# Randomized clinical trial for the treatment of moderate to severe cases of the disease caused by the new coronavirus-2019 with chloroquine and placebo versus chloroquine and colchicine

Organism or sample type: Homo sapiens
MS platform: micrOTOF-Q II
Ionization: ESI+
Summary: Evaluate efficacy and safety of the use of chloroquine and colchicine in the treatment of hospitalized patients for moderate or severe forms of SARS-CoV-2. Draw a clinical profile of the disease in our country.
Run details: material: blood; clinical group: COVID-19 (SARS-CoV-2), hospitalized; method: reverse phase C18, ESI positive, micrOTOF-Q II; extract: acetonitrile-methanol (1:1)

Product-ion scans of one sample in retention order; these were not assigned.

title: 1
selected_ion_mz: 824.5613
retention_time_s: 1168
peaks:
  205.811: 951
  306.976: 999
  312.180: 709
  346.128: 709
  406.213: 612
  447.276: 596
  464.341: 612
  495.418: 516
  530.088: 773
  564.296: 854
  684.494: 660
  728.824: 645
  739.680: 886
  760.410: 516
  767.488: 773
  768.012: 516
  768.565: 919
  809.628: 532

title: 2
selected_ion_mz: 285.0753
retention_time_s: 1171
peaks:
  56.034: 34
  100.995: 19
  116.055: 32
  117.049: 66
  127.007: 45
  162.034: 37
  192.128: 12
  193.090: 46
  257.077: 42
  283.285: 33
  285.076: 999

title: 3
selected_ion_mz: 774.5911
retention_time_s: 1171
peaks:
  86.085: 489
  413.024: 693
  443.246: 815
  495.397: 754
  527.742: 510
  571.994: 551
  573.435: 754
  586.525: 611
  589.248: 693
  591.341: 978
  625.534: 775
  651.381: 937
  656.269: 713
  717.577: 591
  718.480: 510
  725.185: 999
  749.576: 713
  757.504: 795

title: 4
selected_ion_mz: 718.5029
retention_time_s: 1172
peaks:
  86.088: 26
  98.984: 40
  104.104: 34
  124.997: 85
  184.095: 22
  336.192: 15
  336.309: 15
  373.081: 16
  413.325: 14
  450.193: 15
  494.249: 13
  502.312: 15
  510.100: 20
  575.488: 34
  576.520: 12
  694.929: 15
  716.480: 20
  718.496: 999

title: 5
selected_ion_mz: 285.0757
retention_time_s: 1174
peaks:
  91.047: 59
  105.022: 15
  118.062: 50
  119.072: 55
  122.057: 59
  125.018: 59
  139.058: 51
  154.043: 65
  154.100: 39
  220.792: 57
  256.957: 18
  257.089: 93
  259.070: 35
  285.075: 999

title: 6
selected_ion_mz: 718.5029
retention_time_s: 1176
peaks:
  104.104: 44
  124.994: 96
  125.991: 14
  184.077: 70
  185.065: 13
  381.979: 13
  452.220: 13
  527.372: 12
  537.496: 26
  574.474: 30
  575.466: 31
  584.158: 12
  618.060: 13
  637.796: 13
  692.036: 15
  700.575: 16
  706.597: 13
  718.501: 999

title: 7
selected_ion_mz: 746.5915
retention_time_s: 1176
peaks:
  104.107: 58
  125.002: 66
  184.070: 143
  185.067: 33
  311.295: 36
  320.067: 33
  323.171: 32
  446.685: 40
  487.182: 31
  555.215: 39
  609.510: 34
  625.890: 41
  682.388: 39
  689.579: 43
  722.232: 32
  729.580: 34
  744.525: 249
  746.585: 999

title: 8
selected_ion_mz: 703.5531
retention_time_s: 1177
peaks:
  104.118: 128
  124.986: 157
  184.063: 87
  339.262: 102
  407.915: 106
  434.409: 114
  440.337: 82
  503.454: 80
  512.259: 116
  518.370: 80
  550.137: 85
  600.390: 99
  615.854: 90
  642.397: 82
  647.730: 97
  672.527: 85
  701.505: 319
  703.556: 999

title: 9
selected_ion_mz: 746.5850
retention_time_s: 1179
peaks:
  98.978: 44
  124.997: 100
  184.075: 96
  259.160: 39
  304.254: 36
  360.022: 38
  366.129: 36
  439.346: 39
  505.315: 37
  527.301: 40
  548.349: 38
  590.396: 55
  645.260: 57
  726.693: 43
  727.569: 44
  743.584: 39
  744.498: 232
  746.581: 999

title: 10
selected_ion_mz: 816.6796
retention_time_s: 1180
peaks:
  104.113: 362
  184.068: 333
  213.930: 539
  283.975: 470
  362.992: 284
  473.107: 284
  481.182: 333
  485.212: 313
  532.203: 441
  637.364: 392
  659.858: 441
  774.582: 294
  784.731: 362
  786.607: 255
  798.512: 294
  807.608: 323
  810.541: 264
  816.678: 999

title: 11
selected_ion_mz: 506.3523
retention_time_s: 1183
peaks:
  118.961: 250
  188.963: 221
  221.782: 122
  292.246: 157
  294.934: 197
  321.750: 226
  348.927: 343
  360.217: 151
  362.246: 174
  365.263: 999
  371.781: 110
  376.315: 168
  385.293: 256
  423.324: 168
  429.287: 145
  455.354: 180
  482.711: 232
  491.425: 197

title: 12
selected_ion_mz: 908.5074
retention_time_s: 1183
peaks:
  104.099: 999
  147.013: 425
  265.997: 583
  283.995: 346
  292.997: 495
  305.973: 673
  306.975: 465
  321.001: 277
  463.359: 287
  539.256: 307
  551.271: 336
  611.575: 346
  628.584: 415
  628.724: 326
  637.354: 257
  657.341: 277
  808.564: 267
  893.576: 465
